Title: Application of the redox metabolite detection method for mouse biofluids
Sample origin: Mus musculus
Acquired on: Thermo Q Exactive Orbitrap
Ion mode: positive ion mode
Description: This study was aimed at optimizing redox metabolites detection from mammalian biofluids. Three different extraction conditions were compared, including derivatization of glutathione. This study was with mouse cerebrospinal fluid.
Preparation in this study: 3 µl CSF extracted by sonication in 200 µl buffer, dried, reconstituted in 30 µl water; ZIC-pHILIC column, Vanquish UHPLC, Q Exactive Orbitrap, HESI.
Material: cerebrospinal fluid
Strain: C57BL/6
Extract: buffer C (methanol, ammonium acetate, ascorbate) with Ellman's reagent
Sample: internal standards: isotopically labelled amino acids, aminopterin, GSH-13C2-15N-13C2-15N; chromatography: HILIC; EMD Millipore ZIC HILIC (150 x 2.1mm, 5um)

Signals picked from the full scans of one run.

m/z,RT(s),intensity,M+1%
158.081,487,2.1e4,-
594.030,488,9.7e4,28
202.034,488,7.6e4,-
197.089,488,7.0e4,-
203.139,488,6.0e4,-
259.092,488,5.2e4,-
284.982,488,2.7e4,-
294.956,488,2.5e4,-
127.087,488,2.5e4,-
112.076,488,2.2e4,-
355.116,488,2.0e4,-
365.174,490,1.0e5,-
319.005,490,9.4e4,-
198.010,490,4.5e4,-
127.075,490,2.9e4,-
176.092,490,2.4e4,-
203.015,490,2.3e4,-
336.105,490,2.2e4,-
184.030,490,2.1e4,-
592.936,491,7.3e4,-
247.057,491,4.0e4,-
582.989,491,3.3e4,-
395.017,491,3.2e4,-
325.008,491,3.1e4,-
200.201,491,2.1e4,-
181.008,493,9.1e4,-
553.015,493,4.9e4,-
196.105,493,2.5e4,-
82.945,493,1.9e4,-
183.162,494,1.1e5,-
168.077,494,4.3e4,-
185.159,494,3.6e4,-
314.146,494,2.3e4,-
144.175,494,2.1e4,-
193.159,494,2.0e4,-
293.174,494,1.9e4,-
142.086,496,3.2e4,-
166.046,496,2.5e4,-
189.985,497,3.8e4,-
193.122,497,2.8e4,-
300.165,497,2.7e4,-
172.141,499,2.5e4,-
181.122,499,2.4e4,-
426.209,499,2.3e4,-
262.143,499,2.1e4,-
136.076,499,2.0e4,-
476.394,500,1.1e5,-
440.943,500,1.1e5,-
154.134,500,6.3e4,-
435.300,500,5.8e4,-
160.181,500,4.9e4,-
222.113,500,4.6e4,-
249.108,500,4.4e4,-
150.128,500,4.1e4,-
247.092,500,4.0e4,-
449.294,500,3.4e4,-
277.179,500,3.4e4,-
149.128,500,3.2e4,-
319.078,500,2.9e4,-
489.360,500,2.9e4,-
234.982,500,2.8e4,-
341.397,500,2.7e4,-
309.041,500,2.6e4,-
206.072,500,2.6e4,-
306.300,500,2.5e4,-
230.113,500,2.4e4,-
384.253,500,2.4e4,-
665.465,500,2.4e4,-
312.362,500,2.4e4,-
118.123,500,2.3e4,-
312.228,500,2.2e4,-
235.154,500,2.1e4,-
445.977,502,9.2e4,-
400.305,502,3.1e4,-
180.110,502,2.8e4,-
336.016,502,2.7e4,-
319.284,502,2.3e4,-
236.014,503,6.7e4,-
226.097,505,3.9e4,-
186.185,505,3.1e4,-
406.131,505,3.0e4,-
685.202,505,2.8e4,63
153.127,505,2.7e4,-
144.987,506,6.2e4,-
262.128,506,5.6e4,-
626.978,506,4.7e4,-
243.965,506,4.6e4,-
82.014,506,4.4e4,-
143.040,506,3.6e4,-
333.299,506,3.1e4,-
278.012,506,2.0e4,-
158.118,508,3.0e4,-
138.091,508,2.9e4,-
752.513,508,2.8e4,-
122.060,508,2.7e4,-
183.138,508,2.5e4,-
170.129,508,2.2e4,-
759.220,508,2.1e4,-
388.393,508,1.8e4,-
156.987,509,9.2e4,-
314.084,509,5.4e4,-
557.245,509,4.1e4,-
332.005,509,2.8e4,-
123.080,509,2.3e4,-
164.067,511,9.5e4,-
128.953,511,6.7e4,-
174.087,511,6.4e4,-
233.063,511,4.4e4,-
162.998,511,4.3e4,-
134.081,511,2.9e4,-
208.133,511,2.7e4,-
127.112,511,2.4e4,-
139.018,512,7.5e4,-
231.058,512,6.6e4,-
185.117,512,3.1e4,-
160.120,512,2.9e4,-
247.226,512,2.5e4,-
154.086,512,2.3e4,-
248.112,514,1.1e5,-
241.129,514,8.0e4,-
521.381,514,7.9e4,32
225.048,514,7.0e4,-
246.001,514,5.8e4,-
247.140,514,4.6e4,-
408.368,514,3.5e4,-
308.279,514,3.5e4,-
549.412,514,3.3e4,-
404.236,514,3.2e4,-
213.048,514,3.2e4,-
477.397,514,2.9e4,-
131.085,514,2.5e4,-
405.299,514,2.1e4,-
170.093,514,2.1e4,-
195.138,514,1.9e4,-
250.051,515,6.2e4,-
255.058,515,5.0e4,-
229.043,515,3.9e4,-
457.157,515,3.1e4,-
493.349,517,5.9e4,-
128.071,517,3.0e4,-
612.181,517,2.9e4,-
181.028,517,2.9e4,-
231.030,517,2.9e4,-
109.101,517,2.7e4,-
279.180,517,2.5e4,-
141.066,517,2.0e4,-
141.051,519,6.6e4,-
196.980,519,3.7e4,-
197.154,519,3.3e4,-
236.113,519,3.1e4,-
201.087,519,2.1e4,-
302.070,520,1.1e5,-
354.077,520,6.7e4,-
115.075,520,3.3e4,-
333.066,520,3.2e4,-
185.154,520,2.5e4,-
124.041,520,2.5e4,-
191.102,522,9.4e4,-
322.999,522,4.5e4,-
374.062,522,4.1e4,-
193.008,522,3.9e4,-
280.104,522,3.6e4,-
407.075,522,3.5e4,-
125.038,522,3.3e4,-
100.024,522,2.8e4,-
231.097,522,2.4e4,-
120.044,523,9.7e4,-
652.250,523,8.5e4,-
187.070,523,7.3e4,-
110.290,523,6.7e4,-
441.408,523,6.0e4,-
429.963,523,5.6e4,-
357.282,523,5.3e4,-
311.135,523,3.3e4,-
164.029,523,3.0e4,-
217.107,523,3.0e4,-
124.024,523,2.9e4,-
157.170,523,2.9e4,-
306.300,523,2.7e4,-
87.044,523,2.7e4,-
211.180,523,2.4e4,-
211.019,525,1.1e5,-
351.158,525,7.0e4,-
78.067,525,6.1e4,-
101.107,525,5.7e4,-
495.075,525,4.8e4,-
140.002,525,3.6e4,-
440.908,525,3.6e4,-
253.179,525,3.5e4,-
345.056,525,2.8e4,-
425.026,525,2.6e4,-
184.045,525,2.4e4,-
441.121,526,9.1e4,-
165.051,526,7.4e4,-
178.058,526,6.3e4,-
390.105,526,5.5e4,-
87.092,526,4.9e4,-
118.050,526,4.0e4,-
759.219,526,3.5e4,-
142.134,526,3.4e4,-
309.227,526,3.3e4,-
420.091,526,3.1e4,-
252.123,526,2.7e4,-
306.029,528,9.9e4,-
176.081,528,5.1e4,-
176.092,528,4.6e4,-
189.148,528,3.3e4,-
358.071,528,3.1e4,-
298.346,528,2.5e4,-
153.127,528,2.2e4,-
107.065,529,8.2e4,-
189.037,529,7.1e4,-
385.003,529,7.0e4,-
74.098,529,5.8e4,-
386.146,529,5.4e4,-
435.012,529,5.0e4,-
131.118,529,3.8e4,-
308.027,529,3.7e4,-
157.074,531,8.3e4,-
236.977,531,5.0e4,-
220.177,531,3.2e4,-
237.169,531,3.1e4,-
125.038,531,2.8e4,-
395.049,532,6.1e4,-
141.138,532,3.2e4,-
223.063,532,2.9e4,-
397.022,534,1.1e5,-
86.060,534,8.1e4,-
335.094,534,6.4e4,-
380.972,534,6.0e4,-
235.969,534,5.8e4,-
555.103,534,5.7e4,-
117.076,534,4.1e4,-
247.092,534,3.5e4,-
115.050,534,3.2e4,-
255.145,535,1.1e5,-
403.044,535,1.0e5,-
265.085,535,9.8e4,-
571.082,535,7.2e4,-
465.047,535,6.7e4,-
358.980,535,5.9e4,-
301.998,535,5.9e4,-
238.092,535,5.3e4,-
155.045,535,5.0e4,-
150.128,535,4.8e4,-
305.268,535,4.6e4,-
259.128,535,4.6e4,-
72.056,535,4.5e4,-
167.092,535,4.0e4,-
178.071,535,3.9e4,-
173.056,536,1.1e5,-
278.086,536,7.3e4,-
381.118,536,7.1e4,-
291.068,536,5.3e4,-
405.020,536,5.1e4,-
164.055,536,4.4e4,-
553.998,536,4.4e4,-
219.026,536,4.0e4,-
125.096,536,3.6e4,-
111.055,536,3.1e4,-
415.059,538,6.8e4,-
175.043,538,6.2e4,-
581.051,538,5.6e4,-
747.119,538,4.7e4,-
197.154,538,3.1e4,-
156.029,539,1.1e5,-
404.012,539,3.3e4,-
198.097,541,9.8e4,-
460.019,541,8.7e4,-
222.097,541,8.2e4,-
337.030,541,5.2e4,-
354.975,541,5.1e4,-
132.085,541,4.9e4,-
143.107,541,4.4e4,-
219.047,541,4.3e4,-
179.064,541,4.2e4,-
208.081,541,4.2e4,-
317.149,541,4.1e4,-
351.055,542,1.1e5,-
744.092,542,1.1e5,-
399.033,542,9.3e4,-
389.011,542,9.1e4,-
417.042,542,7.6e4,-
751.062,542,7.2e4,-
324.092,542,7.2e4,-
566.060,542,6.9e4,-
206.066,542,5.9e4,-
464.143,542,5.9e4,-
645.033,542,5.7e4,-
434.934,542,5.7e4,-
203.066,542,5.5e4,-
196.013,542,5.3e4,-
177.087,542,5.0e4,-
128.034,542,4.7e4,-
439.034,542,4.6e4,-
398.049,542,4.3e4,-
145.049,542,4.2e4,-
314.011,542,4.0e4,-
471.104,542,3.6e4,-
145.061,542,3.3e4,-
176.055,542,3.0e4,-
377.038,544,1.1e5,-
322.076,544,9.8e4,-
395.027,544,5.0e4,-
233.113,544,4.6e4,-
153.091,544,4.5e4,-
417.068,545,8.8e4,-
415.026,545,8.7e4,50
288.021,545,7.2e4,-
553.071,545,7.0e4,-
215.157,545,5.4e4,-
101.060,545,4.2e4,-
150.120,545,3.5e4,-
326.095,545,3.5e4,-
350.528,547,1.0e5,-
115.039,547,8.3e4,-
136.062,547,7.2e4,-
272.043,547,7.2e4,-
442.537,547,6.5e4,-
380.030,547,6.2e4,-
98.984,547,6.0e4,-
367.149,547,5.6e4,-
524.018,547,4.4e4,-
217.129,548,8.7e4,-
430.064,548,7.7e4,-
199.009,548,7.2e4,-
97.028,548,7.0e4,-
324.023,548,6.9e4,-
508.038,548,6.5e4,-
417.009,548,6.4e4,-
413.037,548,6.3e4,-
467.548,548,6.3e4,-
253.179,548,3.8e4,-
379.532,548,3.4e4,-
468.047,550,1.1e5,-
276.039,550,9.7e4,-
233.076,550,9.2e4,-
292.972,550,8.4e4,-
508.054,550,8.0e4,-
214.986,550,7.6e4,-
278.995,550,6.9e4,-
593.040,550,6.4e4,-
391.046,550,6.0e4,-
367.550,550,4.8e4,-
102.074,550,4.6e4,-
279.002,550,4.4e4,-
332.999,550,3.2e4,-
285.031,551,7.2e4,-
147.056,551,6.8e4,-
773.044,551,4.7e4,-
174.992,551,4.7e4,-
154.050,551,3.8e4,-
177.055,551,3.5e4,-
280.162,551,2.7e4,-
516.032,553,1.0e5,-
735.088,553,6.2e4,-
224.076,553,5.6e4,-
457.157,553,5.2e4,-
499.047,553,5.1e4,-
346.535,553,5.0e4,-
130.065,553,4.9e4,-
229.235,553,4.1e4,-
142.086,553,3.8e4,-
633.065,553,3.1e4,-
268.103,554,1.1e5,-
128.018,554,8.4e4,-
240.035,554,7.3e4,-
340.000,554,6.8e4,-
421.321,554,6.2e4,-
232.996,554,3.9e4,-
223.063,554,3.6e4,-
405.299,554,3.3e4,-
112.039,556,9.1e4,-
169.986,556,5.7e4,-
85.052,556,5.5e4,-
233.174,556,4.2e4,-
143.107,556,3.8e4,-
268.190,556,3.6e4,-
396.027,557,1.1e5,-
263.087,557,7.1e4,-
789.021,557,6.7e4,-
361.365,557,6.5e4,-
358.980,557,6.3e4,-
297.039,557,5.6e4,-
664.462,557,5.5e4,-
237.018,557,5.4e4,-
226.159,557,5.2e4,-
90.091,557,4.6e4,-
209.153,557,4.5e4,-
154.086,557,4.5e4,-
456.061,557,4.4e4,-
186.185,557,4.2e4,-
178.035,557,3.9e4,-
512.415,557,3.8e4,-
123.117,557,3.7e4,-
211.169,557,3.5e4,-
235.969,557,3.5e4,-
251.046,557,3.2e4,-
287.221,559,3.6e4,-
109.101,559,2.9e4,-
